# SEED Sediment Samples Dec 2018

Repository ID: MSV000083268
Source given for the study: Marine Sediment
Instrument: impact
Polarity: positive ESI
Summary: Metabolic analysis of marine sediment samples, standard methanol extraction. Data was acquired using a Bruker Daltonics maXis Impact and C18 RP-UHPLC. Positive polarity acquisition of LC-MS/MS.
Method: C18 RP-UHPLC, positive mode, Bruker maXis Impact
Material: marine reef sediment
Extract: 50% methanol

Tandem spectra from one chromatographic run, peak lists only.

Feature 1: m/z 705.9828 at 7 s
644.0099, 100
602.0231, 30
705.9888, 26
645.0091, 15
540.0040, 5

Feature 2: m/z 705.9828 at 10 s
644.0125, 100
705.9794, 39
645.0109, 21
602.0215, 16
622.0317, 6
685.9724, 6

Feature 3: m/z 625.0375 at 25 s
622.0286, 100
623.0319, 17
540.0062, 12
477.9895, 5
558.0159, 4
475.9945, 2
455.9881, 2
393.9706, 2

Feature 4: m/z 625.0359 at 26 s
622.0290, 100
623.0316, 18
540.0070, 12
477.9903, 5
558.0163, 4
475.9946, 3
393.9713, 3
455.9879, 2

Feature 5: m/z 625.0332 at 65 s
622.0287, 100
623.0316, 18
540.0060, 12
477.9910, 4
558.0163, 4
475.9937, 3
393.9711, 2
455.9874, 2

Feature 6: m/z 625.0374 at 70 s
622.0290, 100
623.0317, 18
540.0065, 10
477.9899, 4
558.0159, 4
393.9715, 3
475.9935, 2
455.9880, 2

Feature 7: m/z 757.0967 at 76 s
644.0103, 100
645.0177, 18
136.0740, 14
140.0664, 3
540.0045, 3
643.9476, 3

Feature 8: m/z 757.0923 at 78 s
644.0108, 100
645.0115, 20
136.0728, 19
140.0689, 5
695.9550, 3

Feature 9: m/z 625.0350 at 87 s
622.0292, 100
623.0324, 17
540.0075, 11
477.9901, 4
558.0183, 4
393.9720, 3
455.9885, 2
475.9952, 2

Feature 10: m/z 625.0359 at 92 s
622.0287, 100
623.0320, 17
540.0063, 11
477.9893, 4
558.0175, 4
475.9929, 3
393.9718, 2
455.9872, 2

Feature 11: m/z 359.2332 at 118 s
246.1486, 100
283.1337, 41
265.1205, 23
301.1440, 22
249.1593, 18
237.1451, 12
100.1103, 8
329.1394, 8
211.1072, 8
311.1262, 7
209.1638, 7
238.1505, 4
255.1517, 4

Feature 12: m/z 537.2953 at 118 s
311.1285, 100
329.1384, 62
265.1217, 19
283.1331, 18
301.1455, 18
491.2898, 15
312.1255, 12
249.1567, 12
330.1461, 7
492.2898, 4
250.1607, 4
284.1424, 3
313.1325, 3

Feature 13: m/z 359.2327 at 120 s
246.1488, 100
265.1221, 31
301.1421, 29
283.1327, 19
237.1432, 18
311.1299, 13
249.1555, 8
211.1134, 8
247.1499, 8
130.1606, 6
284.1401, 5
319.1076, 5
209.1638, 4
302.1458, 4

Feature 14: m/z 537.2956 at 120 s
311.1280, 100
329.1382, 68
301.1431, 24
265.1232, 22
330.1398, 16
491.2958, 15
312.1305, 14
283.1318, 13
249.1537, 10
492.2922, 7
302.1424, 4
250.1577, 3

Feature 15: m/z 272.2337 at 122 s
100.1130, 100
227.1751, 58
209.1637, 34
228.1778, 11
210.1688, 9
83.0883, 4

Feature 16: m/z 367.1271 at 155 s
233.0689, 100
321.1210, 93
277.0958, 92
189.0430, 53
207.0548, 34
251.0816, 30
163.0280, 29
145.0164, 21
322.1259, 17
278.1013, 11
234.0793, 10
259.0828, 9
225.0594, 8
279.1046, 5
190.0487, 5
100.9885, 4
191.0457, 4

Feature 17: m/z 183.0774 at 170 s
145.0167, 100
100.9911, 53
163.0291, 48
119.0019, 32
161.0640, 26
139.0514, 22
126.0439, 21
113.0352, 13
124.9912, 13
82.9798, 9
117.0375, 9
143.0026, 8
97.9681, 8
95.0261, 6
146.0186, 6
137.0125, 6
70.9825, 5
123.0798, 5

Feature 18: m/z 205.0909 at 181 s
145.0175, 100
100.9910, 73
189.0434, 71
163.0278, 59
161.0644, 57
139.0506, 38
183.0770, 34
119.0018, 27
126.0438, 25
181.0401, 19
117.0388, 16
124.9919, 15
148.0560, 12
143.0005, 11
190.0462, 7
113.0362, 7
135.0502, 7
161.0136, 6

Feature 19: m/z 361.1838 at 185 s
361.1839, 100

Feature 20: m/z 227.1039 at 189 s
145.0172, 100
189.0428, 82
163.0278, 56
161.0648, 54
207.0542, 54
100.9915, 52
139.0516, 35
183.0782, 26
205.0907, 25
119.0014, 20
181.0387, 14
126.0431, 13
117.0390, 11
227.1027, 9
187.0286, 8
161.0112, 6
208.0571, 6
225.0629, 6

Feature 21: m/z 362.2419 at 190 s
362.2417, 100

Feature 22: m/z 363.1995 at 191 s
363.1991, 100
362.2415, 29
363.2442, 4

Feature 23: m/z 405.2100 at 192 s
405.2103, 100

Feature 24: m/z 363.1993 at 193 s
363.1989, 100
188.9183, 2

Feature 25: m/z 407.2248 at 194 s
405.2095, 100
407.2245, 54

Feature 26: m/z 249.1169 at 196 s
145.0169, 100
233.0694, 93
189.0438, 80
163.0276, 71
161.0640, 68
207.0540, 65
227.1024, 60
183.0766, 38
100.9910, 36
139.0519, 35
249.1172, 31
181.0382, 27
205.0899, 27
119.0014, 19
152.0589, 15
174.0704, 14
196.0854, 12
126.0428, 10

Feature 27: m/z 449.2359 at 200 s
449.2349, 100
177.0674, 8
89.0602, 8

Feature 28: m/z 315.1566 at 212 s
315.1562, 100
233.0696, 86
189.0434, 68
277.0961, 43
207.0540, 40
251.0789, 39
145.0173, 36
161.0651, 32
163.0281, 31
293.1438, 30
196.0849, 24
271.1309, 23
183.0769, 22
218.0987, 19
100.9911, 19
227.1049, 14
249.1155, 14
139.0522, 13

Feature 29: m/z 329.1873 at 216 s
89.0602, 100
133.0857, 46
177.1128, 20
144.0748, 10
131.0697, 8
87.0456, 6
90.0629, 5
73.0278, 4
191.0752, 4
217.1042, 4
221.1358, 4
199.0959, 4
287.1381, 4
303.1436, 3
134.0886, 3
305.1541, 3
135.0998, 3

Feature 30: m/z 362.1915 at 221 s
362.1914, 100
89.0604, 25
359.6833, 17
233.0715, 14
133.0868, 11
189.0434, 9
251.0797, 7
145.0190, 6
163.0271, 6
360.1827, 6
177.1127, 5
277.0945, 5
359.1848, 4
100.9918, 4
207.0550, 4
337.6691, 3
218.0971, 3
199.0954, 3

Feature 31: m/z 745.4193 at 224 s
745.4194, 100

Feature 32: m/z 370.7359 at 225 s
89.0605, 100
133.0860, 62
177.1121, 25
131.0712, 9
87.0457, 8
331.1734, 8
287.1450, 7
80.0571, 7
102.0680, 7
124.0799, 5
73.0309, 5
166.0881, 5
261.1366, 4
134.0905, 4
191.0720, 4

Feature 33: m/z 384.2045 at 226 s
384.2046, 100
89.0607, 13
133.0859, 11
381.6953, 11
177.1132, 10
233.0723, 5
382.1964, 4
207.0492, 3
321.1169, 3
277.0963, 3
87.0449, 3
145.0175, 3
359.6808, 3
382.6929, 2
174.0744, 2
251.0803, 2
381.1946, 2
163.0272, 2

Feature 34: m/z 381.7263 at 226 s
233.0716, 100
196.0833, 87
89.0625, 58
133.0876, 52
189.0439, 46
207.0537, 33

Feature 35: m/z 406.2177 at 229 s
406.2169, 100
403.7099, 9
89.0605, 8
133.0860, 8
177.1134, 4
403.2081, 3
233.0690, 3
277.0921, 3
251.0816, 3
207.0532, 2
404.2143, 2
189.0444, 2
381.1953, 2
218.1024, 2
144.0757, 1
375.2020, 1
381.6992, 1
174.0725, 1

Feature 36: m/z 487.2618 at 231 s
487.2603, 100
484.2510, 17
484.7505, 16
393.2080, 9
405.2089, 6
233.0662, 6
265.0798, 6
462.2438, 5
277.1062, 4
217.1095, 4

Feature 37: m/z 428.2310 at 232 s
428.2307, 100
133.0858, 8
425.7226, 7
425.2189, 6
89.0607, 4
233.0697, 4
177.1137, 3
189.0438, 2
426.2226, 2
277.0974, 2
196.0868, 2
251.0799, 1
365.1481, 1
183.0782, 1
240.1134, 1
221.1392, 1
90.0637, 1
218.0986, 1

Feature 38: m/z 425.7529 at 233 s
133.0850, 100
89.0611, 86
233.0676, 70
177.1124, 59
251.0812, 56
196.0861, 47
403.7092, 37
189.0460, 34
403.2166, 33
321.1218, 32
277.0907, 25
144.0805, 23
102.0690, 22
402.2046, 20

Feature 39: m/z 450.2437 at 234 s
450.2433, 100
447.2343, 8
447.7382, 5
133.0864, 5
89.0603, 4
177.1124, 3
144.0769, 2
448.2374, 1
425.2221, 1
277.0975, 1
233.0707, 1
218.0999, 1
196.0858, 1
221.1383, 1
189.0431, 1
240.1125, 1
134.0896, 1
425.7229, 1

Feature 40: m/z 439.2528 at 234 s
133.0857, 100
89.0605, 92
177.1124, 57
144.0771, 22
221.1375, 11
124.0803, 8
87.0446, 8
437.2369, 7
134.0903, 7
166.0891, 7
102.0681, 6
131.0697, 5
375.1985, 5
331.1724, 5
419.2214, 5
287.1455, 4
349.1833, 4
261.1302, 4

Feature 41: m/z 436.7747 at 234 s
133.0856, 100
89.0603, 93
177.1119, 51
144.0758, 11
102.0674, 8
87.0450, 7
391.1923, 6
331.1728, 6
221.1388, 6
90.0640, 5
73.0292, 5
375.2019, 5
303.1372, 4
155.1012, 4
243.1198, 4
178.1147, 4
80.0548, 3
435.2162, 3

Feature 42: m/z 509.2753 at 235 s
509.2741, 100
133.0864, 21
89.0606, 17
177.1128, 14
506.2617, 12
145.0858, 7
287.0647, 6
506.7582, 6
447.2408, 6
349.0266, 5
450.2528, 5
393.2193, 4

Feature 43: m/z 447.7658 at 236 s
89.0600, 100
133.0879, 57
144.0776, 56
177.1072, 38
199.0943, 27
240.1111, 25
426.2156, 23
124.0813, 23
233.0675, 22

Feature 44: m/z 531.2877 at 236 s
531.2878, 100
528.2776, 7
528.7806, 6
481.2614, 2
529.2815, 2
437.2356, 2
525.2842, 2
493.2646, 2
449.2353, 2
89.0603, 1
393.2083, 1
349.1830, 1
133.0866, 1
305.1544, 1
529.7822, 1
438.2430, 1
405.2122, 1
361.1817, 1

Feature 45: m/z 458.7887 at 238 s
89.0607, 100
133.0855, 86
177.1123, 42
221.1363, 11
144.0756, 9
131.0712, 9
331.1742, 9
102.0667, 8
90.0628, 8
419.2253, 7
122.0630, 6
124.0795, 5
305.1566, 5
375.2020, 4
287.1441, 4
166.0912, 4
87.0431, 4
265.1631, 3

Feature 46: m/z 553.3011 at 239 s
553.3012, 100
550.2940, 6
550.7950, 5
481.2616, 2
551.2974, 2
89.0604, 2
133.0863, 2
393.2105, 2
349.1850, 1
437.2332, 1
525.2844, 1
493.2631, 1
177.1119, 1
537.2861, 1
438.2404, 1
405.2143, 1
221.1405, 1
482.2623, 1

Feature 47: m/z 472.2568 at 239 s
133.0853, 100
89.0603, 90
472.2576, 76
102.0681, 49
124.0808, 40
177.1117, 25
73.0292, 23
80.0553, 22
87.0448, 12
134.0899, 10
155.0998, 10
146.0939, 10
469.2521, 8
178.1126, 5
90.0632, 4
469.7480, 3
115.0774, 3
80.9488, 3

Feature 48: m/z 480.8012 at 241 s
133.0864, 100
89.0607, 64
177.1130, 45
144.0771, 29
221.1387, 16
124.0830, 12
479.2802, 9
80.0551, 8
391.1935, 6
479.2101, 6

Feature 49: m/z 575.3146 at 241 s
575.3135, 100
572.3053, 7
572.8065, 4
573.3093, 2
89.0603, 2
481.2644, 2
133.0854, 1
525.2873, 1
437.2370, 1
493.2633, 1
537.2902, 1
177.1110, 1
393.2087, 1
349.1839, 1
569.3163, 1
449.2357, 1
305.1600, 1
438.2375, 1

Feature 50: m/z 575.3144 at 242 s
575.3148, 100
572.3066, 7
572.8080, 5
573.3069, 3
133.0855, 2
177.1126, 2
525.2881, 2
89.0607, 2
393.2081, 1
481.2603, 1
349.1797, 1
573.8044, 1
569.3101, 1
537.2902, 1
437.2423, 1
493.2647, 1
494.2693, 1
516.2858, 1

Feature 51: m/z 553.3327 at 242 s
516.2836, 100
516.7826, 75
517.2841, 37
133.0863, 34
89.0604, 22
131.0682, 8
517.7922, 8
532.7468, 8
101.0589, 7
80.0560, 6
178.1152, 5
177.1111, 5
134.0940, 5
251.0762, 4
532.2535, 4

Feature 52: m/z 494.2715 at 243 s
133.0860, 100
89.0603, 84
124.0810, 34
494.2676, 31
177.1125, 29
87.0455, 22
73.0294, 21
102.0678, 20
80.0554, 16
155.0987, 11
146.0936, 10
90.0622, 7
178.1167, 5
111.0732, 5
131.0699, 5
221.1377, 4
120.0772, 4
175.0967, 3

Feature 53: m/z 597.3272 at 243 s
597.3271, 100
594.3175, 7
594.8206, 5
89.0602, 2
481.2627, 2
525.2932, 2
133.0852, 2
595.3246, 2
437.2339, 1
569.3131, 1
177.1120, 1
349.1844, 1
393.2086, 1
493.2611, 1
305.1588, 1
581.3125, 1
537.2903, 1
144.0769, 1

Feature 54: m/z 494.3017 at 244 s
437.2346, 100
133.0863, 75
89.0604, 59
438.2377, 54
177.1170, 49
481.2660, 46

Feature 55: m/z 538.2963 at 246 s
538.2953, 100
535.7922, 3
133.0850, 2
144.0775, 2
535.2894, 2
89.0598, 2
177.1135, 2
536.2906, 1
221.1402, 1
166.0889, 1
536.7803, 1

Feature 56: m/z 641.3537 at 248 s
641.3532, 100
638.3451, 4
133.0867, 3
638.8458, 3
639.3494, 2
89.0607, 2
569.3150, 2
177.1125, 2
437.2397, 1
525.2891, 1
481.2629, 1
613.3473, 1
537.2848, 1
393.2107, 1
581.3043, 1
493.2630, 1
349.1848, 1
602.0302, 1

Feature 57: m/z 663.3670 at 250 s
663.3661, 100
660.3573, 5
660.8579, 4
89.0602, 2
133.0863, 2
661.3604, 1
569.3158, 1
613.3403, 1
525.2884, 1
481.2645, 1
437.2332, 1
625.3392, 1
393.2112, 1
657.3645, 1
177.1121, 1
581.3150, 1
537.2856, 1
526.2872, 1

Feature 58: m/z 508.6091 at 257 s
508.6094, 100
506.6049, 27
506.9369, 13
89.0599, 8
133.0867, 7
493.2599, 5
481.2623, 5
437.2364, 4
177.1115, 4
233.0688, 4
449.2361, 3
251.0818, 3
393.2106, 3
144.0771, 2
218.0961, 2
277.0999, 2
221.1384, 2

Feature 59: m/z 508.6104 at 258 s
508.6080, 100
133.0863, 52
89.0605, 40
506.6048, 26
177.1124, 21
481.2629, 19
437.2354, 19
506.9406, 18
493.2616, 15
144.0779, 14
277.0989, 8
405.2109, 7
393.2105, 7
145.0865, 7
349.1866, 6
131.0716, 6
449.2389, 6
87.0419, 5

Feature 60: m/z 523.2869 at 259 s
523.2857, 100
133.0869, 44
89.0604, 35
521.2821, 25
481.2601, 16
177.1117, 15
521.6152, 14
437.2373, 9
449.2376, 8
493.2597, 8
393.2095, 7
87.0452, 5
349.1863, 5
144.0770, 5
80.0546, 4
166.0896, 4
131.0728, 4
321.1236, 4

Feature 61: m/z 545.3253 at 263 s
89.0604, 100
133.0866, 80
177.1125, 26
87.0450, 20
525.2906, 15
124.0799, 12
80.0544, 12
145.0851, 12
102.0678, 11
73.0293, 11
101.0621, 8
493.2596, 7
393.2031, 5
361.1844, 5
299.1431, 5
481.2575, 5
155.0994, 5
111.0749, 5

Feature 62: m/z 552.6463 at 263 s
133.0864, 100
89.0607, 64
177.1122, 30
550.6313, 23
144.0753, 20
481.2620, 20
525.2904, 17
537.2877, 16
101.0606, 15
493.2613, 15
437.2415, 14
349.1834, 13
449.2408, 13
221.1397, 13
102.0666, 12
550.9740, 12
134.0891, 10
131.0700, 10

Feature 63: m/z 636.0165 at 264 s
636.0181, 100
133.0865, 41
89.0604, 37
177.1114, 24
634.3409, 20
525.2911, 18
634.0082, 16
613.3403, 15
569.3212, 13
393.2133, 13
567.3043, 10
570.3184, 10
481.2602, 10
349.1788, 9
437.2428, 9
537.2914, 9
625.3449, 9
581.3166, 8

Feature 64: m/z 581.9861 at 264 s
581.9859, 100
580.3145, 14
579.9816, 13
133.0852, 6
89.0593, 5
569.3135, 3
177.1102, 2
525.2845, 2
570.3118, 2
565.3066, 2
437.2295, 2
558.0145, 1
144.0772, 1
393.2058, 1
481.2622, 1
233.0712, 1

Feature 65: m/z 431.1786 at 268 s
431.1786, 100
124.9377, 16
287.0633, 13
185.1149, 5
288.0674, 1
142.9477, 1

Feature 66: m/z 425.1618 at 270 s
425.1613, 100
299.0576, 23
171.1016, 16
281.0463, 11
325.0779, 11
217.0602, 8
351.0941, 5
317.0669, 5
275.1031, 4
216.9795, 4
199.1335, 4

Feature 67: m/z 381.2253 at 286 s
381.2257, 100
363.2143, 8
364.2891, 3

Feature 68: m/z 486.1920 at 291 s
149.0231, 100
166.0516, 51
171.0069, 39
388.0269, 36
265.0850, 31
352.0162, 23
302.1795, 22
319.1984, 21
336.0948, 18
204.9818, 18

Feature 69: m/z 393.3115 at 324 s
266.2496, 100
375.3019, 62
393.3100, 35
267.2512, 32
376.3079, 16
83.0862, 7
121.1053, 5
347.3092, 5

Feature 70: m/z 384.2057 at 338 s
149.0228, 100
166.0495, 32
137.1320, 23
284.1645, 23
148.0396, 20
95.0863, 11
121.0282, 9
133.0279, 8
216.1005, 5
150.0253, 5
81.0702, 4
285.1644, 4
135.1139, 4
225.1038, 3

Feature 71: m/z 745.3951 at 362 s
745.3947, 100
128.9531, 1

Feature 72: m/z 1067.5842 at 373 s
1067.5823, 100
602.3679, 15
603.3680, 12
302.1761, 9
466.2350, 9
448.2162, 8
748.4079, 7
766.4221, 7
300.2076, 6
601.3804, 6
154.1596, 5
200.9505, 5
902.5413, 4

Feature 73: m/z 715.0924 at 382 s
715.0877, 100
307.2650, 20
671.0715, 12
133.0818, 11
670.7206, 10
713.4161, 8

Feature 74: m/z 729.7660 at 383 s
729.7632, 100
307.2644, 18
727.4237, 13
685.7383, 9
357.1505, 8
133.0885, 7
87.0436, 6
686.0672, 6
685.4086, 5
569.3081, 5
200.9493, 5
728.0997, 4
109.0993, 4
140.0719, 4
